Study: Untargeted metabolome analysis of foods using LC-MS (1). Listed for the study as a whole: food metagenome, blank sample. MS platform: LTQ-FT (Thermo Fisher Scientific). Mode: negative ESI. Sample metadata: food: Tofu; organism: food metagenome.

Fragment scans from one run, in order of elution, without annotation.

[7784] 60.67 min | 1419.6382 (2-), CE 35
# m/z INTENSITY
1401.485 67
1377.586 64
1315.424 19
1273.435 48
1231.454 72
1213.428 60
1189.610 66
1171.546 100
1153.499 33
1093.468 20
1025.477 22
967.505 19
877.490 19
863.579 14

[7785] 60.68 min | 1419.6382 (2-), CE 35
# m/z INTENSITY
1402.393 85
1401.383 69
1378.558 100
1377.465 82
1274.560 60
1273.577 41
1232.513 98
1231.464 73
1214.450 84
1213.394 53
1190.607 83
1189.554 56
1172.532 96
1171.681 75

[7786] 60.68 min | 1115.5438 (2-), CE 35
# m/z INTENSITY
1970.933 100
1963.428 17
1959.258 86
1928.946 22
1907.502 18
1877.955 40
1855.966 16
1079.324 15
1071.664 37
1055.388 29
1029.783 36
1016.505 16
975.818 15
539.505 38

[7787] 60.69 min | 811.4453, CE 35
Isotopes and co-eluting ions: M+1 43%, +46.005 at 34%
# m/z INTENSITY
749.513 8
650.514 5
632.432 40
631.411 100
614.893 5
569.610 7
543.500 10
542.475 17
541.479 16
485.572 6
474.489 18
473.479 35
453.426 17
425.417 11

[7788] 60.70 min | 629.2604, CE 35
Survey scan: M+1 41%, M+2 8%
# m/z INTENSITY
611.257 7
597.362 100
579.250 5
553.346 59
535.338 7

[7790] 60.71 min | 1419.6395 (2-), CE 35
# m/z INTENSITY
1402.465 64
1401.448 35
1378.561 72
1377.474 46
1274.527 57
1232.522 100
1231.404 45
1214.469 58
1213.591 26
1190.545 41
1189.604 31
1172.468 74
1171.558 45
1154.375 22

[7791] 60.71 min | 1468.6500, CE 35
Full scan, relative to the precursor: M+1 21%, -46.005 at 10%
# m/z INTENSITY
1448.554 29
1426.859 100
1426.214 91
1408.648 25
1364.328 13
1356.240 9
1262.288 60
1100.344 10
1058.713 25
624.566 17
598.884 13

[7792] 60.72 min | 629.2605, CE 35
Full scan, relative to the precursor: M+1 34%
# m/z INTENSITY
611.237 9
597.274 100
579.203 6
553.331 61
535.400 7

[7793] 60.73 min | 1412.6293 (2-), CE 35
# m/z INTENSITY
1447.318 29
1419.541 22
1387.396 97
1377.580 42
1363.496 100
1357.585 22
1259.475 31
1231.528 21
1199.572 54
1189.717 36
1171.588 36
1153.606 18
1075.137 20
1009.354 20

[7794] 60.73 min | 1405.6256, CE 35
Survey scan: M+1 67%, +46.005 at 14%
# m/z INTENSITY
1387.579 59
1363.529 100
1345.594 26
1259.390 31
1243.513 26
1217.576 69
1199.579 41
1175.581 47
1157.586 84
1139.498 50
1093.403 23
995.542 19
919.211 20
877.474 20

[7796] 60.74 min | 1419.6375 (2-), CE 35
# m/z INTENSITY
1402.449 68
1401.470 58
1378.526 88
1377.438 56
1274.426 50
1232.465 97
1231.543 100
1214.528 69
1213.422 46
1190.511 61
1189.552 47
1172.520 80
1171.478 76
1154.475 31

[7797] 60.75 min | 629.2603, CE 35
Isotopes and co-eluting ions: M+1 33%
# m/z INTENSITY
611.342 8
597.263 100
579.336 4
553.295 58
535.410 6

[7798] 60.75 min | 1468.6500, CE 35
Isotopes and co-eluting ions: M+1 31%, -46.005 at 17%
# m/z INTENSITY
1448.512 100
1426.800 71
1426.186 62
1408.465 40
1406.869 18
1366.646 19
1322.401 45
1280.438 50
1146.720 19
1116.331 15
1100.415 31
969.971 16
956.627 24
658.591 35

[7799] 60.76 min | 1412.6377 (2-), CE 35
# m/z INTENSITY
1953.418 39
1387.407 100
1377.519 83
1363.682 94
1357.211 32
1301.479 57
1259.459 26
1231.506 31
1217.765 28
1189.588 29
1171.499 59
1075.181 43
1025.563 31
919.398 29

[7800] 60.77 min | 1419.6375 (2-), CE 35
# m/z INTENSITY
1402.489 76
1379.666 52
1378.534 100
1377.555 45
1274.471 51
1273.526 34
1232.502 83
1231.463 39
1214.651 48
1213.605 36
1191.601 31
1190.571 72
1172.607 88
1171.796 34

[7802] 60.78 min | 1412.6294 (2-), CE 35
# m/z INTENSITY
1447.460 24
1387.479 100
1377.513 49
1363.477 63
1357.474 22
1301.428 21
1259.434 22
1231.602 31
1217.464 44
1199.541 38
1189.560 31
1171.626 41
1043.427 21
1025.448 19

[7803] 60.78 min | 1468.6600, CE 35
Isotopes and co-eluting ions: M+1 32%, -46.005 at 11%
# m/z INTENSITY
1448.522 28
1426.582 100
1408.409 19
1356.617 29
1261.143 12
1222.616 21
1058.393 18
1045.018 6
723.335 16
580.211 9

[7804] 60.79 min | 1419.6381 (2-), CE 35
# m/z INTENSITY
1402.460 62
1379.625 38
1378.523 83
1377.527 26
1274.548 41
1232.528 90
1231.573 31
1215.566 25
1214.515 49
1191.557 28
1190.598 50
1189.769 31
1172.554 100
1171.532 34

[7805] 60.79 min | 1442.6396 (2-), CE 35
# m/z INTENSITY
1992.583 6
1923.180 8
1913.502 9
1910.705 8
1780.812 7
1383.566 66
1381.756 9
1281.432 50
1267.534 100
1221.425 6
1197.769 7
1105.683 28
1033.671 6
963.689 8

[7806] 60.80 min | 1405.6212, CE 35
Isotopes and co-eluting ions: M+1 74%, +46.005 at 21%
# m/z INTENSITY
1387.382 54
1363.513 100
1345.647 36
1259.558 21
1243.447 24
1217.642 61
1199.544 49
1175.564 43
1157.503 87
1139.504 56
1093.499 23
995.546 26
923.438 23
877.565 23

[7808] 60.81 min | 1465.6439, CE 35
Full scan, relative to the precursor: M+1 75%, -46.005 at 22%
# m/z INTENSITY
1445.606 100
1444.865 55
1444.031 20
1404.737 5
1099.523 12
950.121 17
507.378 8

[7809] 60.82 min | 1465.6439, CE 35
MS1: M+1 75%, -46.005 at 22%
# m/z INTENSITY
1446.688 88
1445.776 100
1243.805 34
1078.341 14

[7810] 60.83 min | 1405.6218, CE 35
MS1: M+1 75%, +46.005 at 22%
# m/z INTENSITY
1387.496 60
1363.474 100
1345.570 34
1259.532 26
1243.598 22
1217.544 53
1199.563 37
1175.590 43
1157.557 78
1139.595 63
1093.431 27
995.576 27
923.496 15
877.460 20

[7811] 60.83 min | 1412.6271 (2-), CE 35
# m/z INTENSITY
1998.003 70
1447.439 34
1388.559 82
1387.573 100
1378.590 35
1377.467 47
1364.472 76
1363.524 90
1260.506 33
1259.354 35
1217.469 49
1189.470 56
1172.642 39
1171.446 57

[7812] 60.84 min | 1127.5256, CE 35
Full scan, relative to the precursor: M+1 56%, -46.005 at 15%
# m/z INTENSITY
965.792 100

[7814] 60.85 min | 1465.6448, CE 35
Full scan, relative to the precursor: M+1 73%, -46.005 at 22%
# m/z INTENSITY
1445.635 100
1444.417 73
1431.817 4
1422.546 5
1405.223 8
1211.823 6
1076.777 6
1050.429 8

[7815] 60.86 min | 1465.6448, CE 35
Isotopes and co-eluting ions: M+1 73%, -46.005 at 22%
# m/z INTENSITY
1449.229 9
1446.853 100
1445.636 81
1430.970 20
1427.619 9
1406.600 26
1305.896 53
1302.672 8
976.798 11
850.308 13
529.293 11

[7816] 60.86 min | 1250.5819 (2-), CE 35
# m/z INTENSITY
1998.877 74
1971.735 25
1959.793 23
1951.232 23
1941.019 25
1937.665 30
1936.327 40
1930.914 49
1920.302 37
1906.580 23
1834.271 28
1074.673 100
1044.408 53
427.660 59

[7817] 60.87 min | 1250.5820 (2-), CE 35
# m/z INTENSITY
1999.183 24
1996.194 18
1980.324 100
1979.540 49
1973.714 63
1967.896 88
1960.428 46
1933.700 44
1845.962 25
1207.808 42
1061.697 21
1046.612 22

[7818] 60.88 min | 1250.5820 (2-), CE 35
# m/z INTENSITY
1984.879 5
1835.999 4
1445.769 8
1420.608 88
1419.603 100
1188.016 5
1082.542 56
1081.567 82
955.765 6

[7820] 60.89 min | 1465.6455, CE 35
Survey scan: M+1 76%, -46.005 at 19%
# m/z INTENSITY
1445.666 100
1444.659 26
1435.658 9
1258.546 12
1249.579 10
1178.422 7
1026.984 5
970.508 13

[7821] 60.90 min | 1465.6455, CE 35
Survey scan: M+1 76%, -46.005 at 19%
# m/z INTENSITY
1448.754 12
1446.614 100
1445.498 95
1424.649 29
1420.634 25
1406.492 8
1348.649 25
1328.804 43
1159.520 65
1139.730 11
1106.045 9
1024.954 10
1010.535 17
835.164 31

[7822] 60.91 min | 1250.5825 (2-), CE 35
# m/z INTENSITY
1988.672 34
1987.897 11
1985.212 19
1979.665 38
1976.094 15
1970.842 55
1941.223 13
1873.743 9
1862.981 27
1815.301 32
1721.833 13
1419.936 13
1208.528 100

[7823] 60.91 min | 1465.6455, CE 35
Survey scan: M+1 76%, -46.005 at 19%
# m/z INTENSITY
1447.628 100
1425.862 54
1356.375 26
1306.976 28

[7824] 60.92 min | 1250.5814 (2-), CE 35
# m/z INTENSITY
1953.266 100

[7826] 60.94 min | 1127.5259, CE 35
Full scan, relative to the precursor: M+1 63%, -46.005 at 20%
# m/z INTENSITY
1110.482 29
1085.244 18
966.038 41
904.582 100
821.754 96
818.136 29
801.465 35

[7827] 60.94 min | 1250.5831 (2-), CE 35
# m/z INTENSITY
1991.788 23
1983.715 36
1966.154 33
1961.974 17
1952.202 54
1944.980 23
1922.274 17
1899.385 59
1892.444 33
1870.326 30
1639.824 24
1461.420 25
1081.511 59
1079.010 100

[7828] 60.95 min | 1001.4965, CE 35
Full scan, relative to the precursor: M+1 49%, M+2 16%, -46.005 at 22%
# m/z INTENSITY
983.800 62
970.777 64
959.406 100
943.289 90
925.286 27
896.729 44
811.284 54
792.706 32
517.799 47
496.381 26
397.651 21

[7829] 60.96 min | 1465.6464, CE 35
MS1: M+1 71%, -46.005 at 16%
# m/z INTENSITY
1449.768 47
1446.546 14
1406.535 10
1320.889 17
1307.219 41
1305.951 63
1207.277 17
1174.201 36
1106.733 57
1013.137 100

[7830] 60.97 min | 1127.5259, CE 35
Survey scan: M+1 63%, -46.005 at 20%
# m/z INTENSITY
1092.248 52
1038.714 59
1033.044 100
867.194 74
425.397 24
308.957 50

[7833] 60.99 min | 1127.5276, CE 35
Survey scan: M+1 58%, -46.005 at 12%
# m/z INTENSITY
1110.880 42
1109.517 51
1096.692 31
952.481 100
941.299 48
866.268 43
823.479 53
770.699 35
606.344 31
553.578 39
486.388 35
333.987 66

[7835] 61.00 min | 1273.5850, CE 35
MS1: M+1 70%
# m/z INTENSITY
1254.470 11
1231.433 100
1213.702 25
1093.558 35
1085.510 24
1067.368 11
1043.528 63
1025.611 48
1009.350 11
1007.529 19
967.413 35
923.544 18
881.124 10
863.476 13

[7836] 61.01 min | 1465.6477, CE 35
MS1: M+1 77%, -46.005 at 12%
# m/z INTENSITY
1447.850 49
1421.621 100
1388.870 16
1365.943 42
1347.217 57
1306.902 62
1304.972 18
1206.987 44
1082.697 81

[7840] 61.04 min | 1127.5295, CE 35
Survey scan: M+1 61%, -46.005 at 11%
# m/z INTENSITY
1039.577 28
1028.724 100
867.638 45
849.522 19
804.891 99

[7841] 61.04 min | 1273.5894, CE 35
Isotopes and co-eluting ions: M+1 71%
# m/z INTENSITY
1231.592 100
1213.582 26
1093.487 18
1085.506 17
1067.460 12
1061.512 11
1051.523 14
1043.542 31
1025.486 33
1007.538 17
967.406 21
923.556 10
881.459 11
863.585 19

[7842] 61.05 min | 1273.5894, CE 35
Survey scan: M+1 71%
# m/z INTENSITY
1232.512 70
1231.593 100
1214.558 18
1213.558 27
1093.537 24
1086.585 13
1085.461 20
1067.539 13
1044.644 20
1043.580 31
1026.685 19
1025.453 33
967.437 25
923.523 14

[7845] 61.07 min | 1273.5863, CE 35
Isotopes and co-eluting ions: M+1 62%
# m/z INTENSITY
1231.571 100
1213.540 25
1093.531 23
1085.396 18
1067.559 10
1061.586 11
1051.525 13
1043.496 32
1025.594 39
1009.299 13
1007.574 18
967.410 22
923.636 13
863.402 10

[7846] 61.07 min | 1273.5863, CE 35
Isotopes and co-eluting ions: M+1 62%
# m/z INTENSITY
1232.534 53
1231.523 100
1213.553 29
1093.427 28
1085.467 30
1044.527 21
1043.472 35
1026.548 24
1025.482 40
1009.176 23
1007.518 13
968.554 14
967.349 28
863.463 17

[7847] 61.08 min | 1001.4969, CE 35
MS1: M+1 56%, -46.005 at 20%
# m/z INTENSITY
985.441 33
971.487 27
969.438 100
957.219 30
939.583 86
913.435 33
825.709 37
810.360 31
753.752 29
731.665 19
661.645 48
653.306 56
591.079 27
483.672 81

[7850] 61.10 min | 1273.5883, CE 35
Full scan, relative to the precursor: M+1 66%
# m/z INTENSITY
1232.504 51
1231.506 100
1213.482 28
1093.513 24
1085.387 21
1067.378 17
1044.604 21
1043.574 43
1026.583 21
1025.490 36
1007.566 17
968.439 16
967.469 25
923.385 17

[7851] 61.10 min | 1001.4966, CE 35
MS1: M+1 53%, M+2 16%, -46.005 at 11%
# m/z INTENSITY
985.468 53
969.310 76
965.521 24
957.630 53
954.516 64
941.702 39
913.711 37
892.397 100
786.876 60
749.196 33
737.379 21
586.332 36
520.830 24
497.061 28

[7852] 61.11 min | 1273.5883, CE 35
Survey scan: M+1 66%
# m/z INTENSITY
1233.623 51
1232.546 100
1231.927 17
1215.585 17
1214.579 28
1094.530 29
1086.374 20
1068.670 15
1044.603 38
1027.596 18
1026.541 50
968.534 27
924.528 16
864.601 14

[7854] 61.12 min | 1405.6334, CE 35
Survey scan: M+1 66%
# m/z INTENSITY
1388.352 54
1387.377 83
1364.729 54
1363.596 100
1260.367 33
1259.438 39
1217.451 66
1200.475 42
1199.483 58
1176.658 33
1158.537 39
1157.534 63
1139.552 49
877.454 35

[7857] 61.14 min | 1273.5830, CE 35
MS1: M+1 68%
# m/z INTENSITY
1233.485 34
1232.557 100
1215.535 10
1214.487 31
1094.500 24
1086.650 25
1068.541 14
1044.547 36
1027.590 12
1026.589 33
1010.293 13
1008.506 13
968.476 17
924.562 9

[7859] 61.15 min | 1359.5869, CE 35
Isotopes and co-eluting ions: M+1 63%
# m/z INTENSITY
1327.624 15
1317.710 13
1286.585 34
1274.782 100
1273.676 70
1265.212 40
1213.491 24
1049.747 14
1009.391 18
1007.818 25
970.589 11
907.544 27
889.350 20
745.838 46

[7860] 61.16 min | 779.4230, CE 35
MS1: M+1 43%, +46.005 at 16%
# m/z INTENSITY
647.435 10
629.523 100
583.377 4
567.416 12
539.487 4
511.357 5
471.551 37
451.531 18

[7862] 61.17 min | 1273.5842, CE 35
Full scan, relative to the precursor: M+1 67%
# m/z INTENSITY
1233.511 31
1232.548 100
1231.901 19
1214.627 29
1094.534 15
1086.650 16
1068.485 16
1044.530 29
1026.566 37
1025.541 14
1010.523 12
1008.535 16
968.594 15
864.497 11

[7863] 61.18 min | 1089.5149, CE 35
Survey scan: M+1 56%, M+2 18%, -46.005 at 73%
# m/z INTENSITY
1071.655 35
1071.024 32
1070.387 31
1027.818 33
1003.665 19
983.639 49
968.905 100
764.628 16
762.202 15
745.348 37
727.320 31
656.484 57
655.722 35

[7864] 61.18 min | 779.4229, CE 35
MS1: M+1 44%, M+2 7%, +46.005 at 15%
# m/z INTENSITY
647.443 7
629.532 100
567.506 8
539.505 5
471.388 50
451.357 18

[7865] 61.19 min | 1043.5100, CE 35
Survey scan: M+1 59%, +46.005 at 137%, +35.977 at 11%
# m/z INTENSITY
1025.335 23
1024.130 100
955.646 58
881.596 39
749.627 89

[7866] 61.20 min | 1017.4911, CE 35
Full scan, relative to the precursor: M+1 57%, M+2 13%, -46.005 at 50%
# m/z INTENSITY
961.660 21
957.809 67
957.190 100
943.651 20
927.184 25
855.153 36
767.596 15

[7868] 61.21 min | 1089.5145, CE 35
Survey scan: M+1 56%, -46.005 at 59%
# m/z INTENSITY
1059.461 100
1055.734 31
1053.368 57
1044.616 23
1027.334 32
1023.804 19
980.952 27
970.690 24
968.765 34
889.010 23
864.220 52
830.724 71
793.421 71
383.134 49

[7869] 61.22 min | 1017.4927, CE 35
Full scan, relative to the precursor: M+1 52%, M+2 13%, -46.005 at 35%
# m/z INTENSITY
999.595 19
996.042 56
979.141 18
971.853 32
969.115 17
957.612 65
955.501 100
927.595 29
888.490 40
871.848 23
661.686 25

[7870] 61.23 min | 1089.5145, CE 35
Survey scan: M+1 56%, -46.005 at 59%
# m/z INTENSITY
1054.936 21
1054.318 100
1046.621 23
1016.640 10
988.784 27
958.524 42
882.956 8
873.697 8
759.632 32
675.765 19
652.241 44
479.568 20

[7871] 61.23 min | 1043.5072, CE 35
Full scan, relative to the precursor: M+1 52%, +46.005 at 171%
# m/z INTENSITY
1025.646 26
1007.594 16
1005.499 32
980.356 100
926.539 73
899.701 17
837.515 77
673.406 52

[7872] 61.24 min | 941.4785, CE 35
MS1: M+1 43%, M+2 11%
# m/z INTENSITY
923.448 20
897.515 15
879.507 100
733.545 11
645.454 85
617.491 11
601.519 14
573.509 7
555.498 8
487.463 9
459.455 6

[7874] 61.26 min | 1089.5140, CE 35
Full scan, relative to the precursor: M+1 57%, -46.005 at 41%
# m/z INTENSITY
1071.593 9
1053.505 54
1027.583 14
963.860 9
959.851 11
945.325 86
942.817 20
927.473 100
702.468 23
439.656 19

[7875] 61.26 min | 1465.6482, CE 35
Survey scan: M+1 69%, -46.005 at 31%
# m/z INTENSITY
1447.834 36
1446.473 68
1435.882 100
1426.845 37
1333.638 9
1173.316 34

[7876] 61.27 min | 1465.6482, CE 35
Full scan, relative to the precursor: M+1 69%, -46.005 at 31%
# m/z INTENSITY
1424.851 16
1305.965 100
1206.231 27
1188.026 9
1164.364 32
1084.874 7

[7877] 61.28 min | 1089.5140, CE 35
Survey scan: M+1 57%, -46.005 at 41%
# m/z INTENSITY
1029.055 21
1027.346 93
992.714 14
918.748 28
911.521 23
865.378 100
717.426 14
616.297 39
552.130 9
525.325 11

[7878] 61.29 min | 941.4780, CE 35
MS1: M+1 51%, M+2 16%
# m/z INTENSITY
923.555 21
897.547 18
879.495 100
733.604 8
645.451 92
617.531 11
601.469 15
573.603 7
555.431 11
487.460 7
469.386 4

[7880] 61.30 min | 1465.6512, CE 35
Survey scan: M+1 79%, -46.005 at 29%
# m/z INTENSITY
1445.523 100
1406.899 18
1283.770 97
1167.858 19
1103.486 71
966.245 25
947.721 16
523.122 39

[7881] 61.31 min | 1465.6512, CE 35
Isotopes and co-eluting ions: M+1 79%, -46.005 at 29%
# m/z INTENSITY
1444.158 45
1362.620 34
1319.711 20
1306.162 69
1305.526 24
1205.748 100
1127.090 12
1106.087 23

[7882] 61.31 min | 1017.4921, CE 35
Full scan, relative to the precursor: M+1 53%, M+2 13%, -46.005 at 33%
# m/z INTENSITY
999.923 47
979.222 73
975.763 70
973.869 16
955.808 16
946.333 22
913.851 33
837.501 79
816.585 63
776.685 100
571.599 59

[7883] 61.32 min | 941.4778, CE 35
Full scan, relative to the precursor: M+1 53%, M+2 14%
# m/z INTENSITY
923.568 22
897.534 15
879.518 100
795.480 5
751.615 4
733.582 9
645.472 81
617.467 12
601.470 17
573.548 8
555.543 13
487.507 11
459.392 5

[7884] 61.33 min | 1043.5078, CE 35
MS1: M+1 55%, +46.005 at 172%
# m/z INTENSITY
1024.071 100
999.467 56
985.802 34
962.710 51
958.370 59
881.451 28
865.387 58
733.711 40

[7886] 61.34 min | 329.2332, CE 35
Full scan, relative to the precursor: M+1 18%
# m/z INTENSITY
311.289 59
309.293 10
293.350 44
291.362 5
229.152 100
211.107 49
209.197 6
183.229 4
171.086 28

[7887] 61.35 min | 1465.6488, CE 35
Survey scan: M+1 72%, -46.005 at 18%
# m/z INTENSITY
1445.251 47
1379.179 66
1324.292 100
1301.781 92
1277.429 40
1117.494 77

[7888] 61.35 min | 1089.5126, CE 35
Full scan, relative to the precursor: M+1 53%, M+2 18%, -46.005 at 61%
# m/z INTENSITY
1068.254 100
1054.454 42
1052.792 77
1022.381 46
958.631 74
911.387 20
902.280 27
794.493 83
775.400 20
747.474 49
660.179 40
598.167 42
505.896 35

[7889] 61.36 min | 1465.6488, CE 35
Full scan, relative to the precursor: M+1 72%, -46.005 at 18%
# m/z INTENSITY
1445.528 22
1430.222 10
1306.018 100
1249.493 9
982.560 27
942.653 29
881.544 7

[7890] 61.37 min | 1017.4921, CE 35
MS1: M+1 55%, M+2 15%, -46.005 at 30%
# m/z INTENSITY
982.679 20
975.701 70
974.552 53
955.397 47
845.489 28
506.277 41
409.343 100

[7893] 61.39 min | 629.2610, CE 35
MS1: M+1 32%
# m/z INTENSITY
611.277 5
597.232 100
579.300 5
553.408 62
535.314 9
301.183 10

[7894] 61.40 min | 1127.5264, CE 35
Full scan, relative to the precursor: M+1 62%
# m/z INTENSITY
1109.513 23
1083.777 100
1053.283 71
1052.644 58
1006.738 60
969.360 20
965.848 13
955.712 37
900.547 66
707.205 33
640.906 35
507.202 48

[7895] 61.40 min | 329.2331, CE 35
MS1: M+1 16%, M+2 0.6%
# m/z INTENSITY
312.277 19
311.280 60
310.385 5
309.288 10
294.349 17
293.325 42
291.245 6
230.195 22
229.187 100
212.199 12
211.142 59
209.150 4
183.139 4
171.119 30

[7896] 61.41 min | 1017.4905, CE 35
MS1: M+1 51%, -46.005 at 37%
# m/z INTENSITY
1015.185 59
1000.282 19
958.507 41
955.675 100
679.616 13
652.301 17
554.243 81

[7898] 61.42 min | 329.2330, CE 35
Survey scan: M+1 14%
# m/z INTENSITY
311.350 63
309.294 9
293.354 49
229.235 100
211.184 59
209.129 5
199.215 5
185.092 4
183.225 4
171.089 31

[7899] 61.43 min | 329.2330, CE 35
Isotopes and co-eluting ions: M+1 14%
# m/z INTENSITY
312.279 18
311.214 62
309.331 9
294.350 14
293.333 40
291.323 5
230.201 20
229.202 100
212.189 11
211.152 56
209.236 5
172.218 4
171.131 28

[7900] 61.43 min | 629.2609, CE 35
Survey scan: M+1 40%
# m/z INTENSITY
611.224 5
597.254 100
553.406 61
535.319 7
301.223 18
257.121 6

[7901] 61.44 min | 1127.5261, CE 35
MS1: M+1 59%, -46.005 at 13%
# m/z INTENSITY
1109.019 7
1081.507 100
1066.575 13
1023.611 46
965.874 8
795.828 54
626.640 21
373.218 17

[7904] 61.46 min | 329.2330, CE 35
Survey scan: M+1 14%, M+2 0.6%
# m/z INTENSITY
312.302 18
311.257 58
309.308 8
294.286 13
293.297 41
291.258 6
230.182 21
229.173 100
212.184 14
211.181 59
209.222 5
183.194 5
171.121 30

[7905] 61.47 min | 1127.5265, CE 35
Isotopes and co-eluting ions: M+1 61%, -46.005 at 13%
# m/z INTENSITY
1110.240 57
1109.259 16
1099.183 31
1083.410 24
1081.716 100
1030.959 14
954.634 20
942.422 21
935.490 62
912.044 80
477.088 38
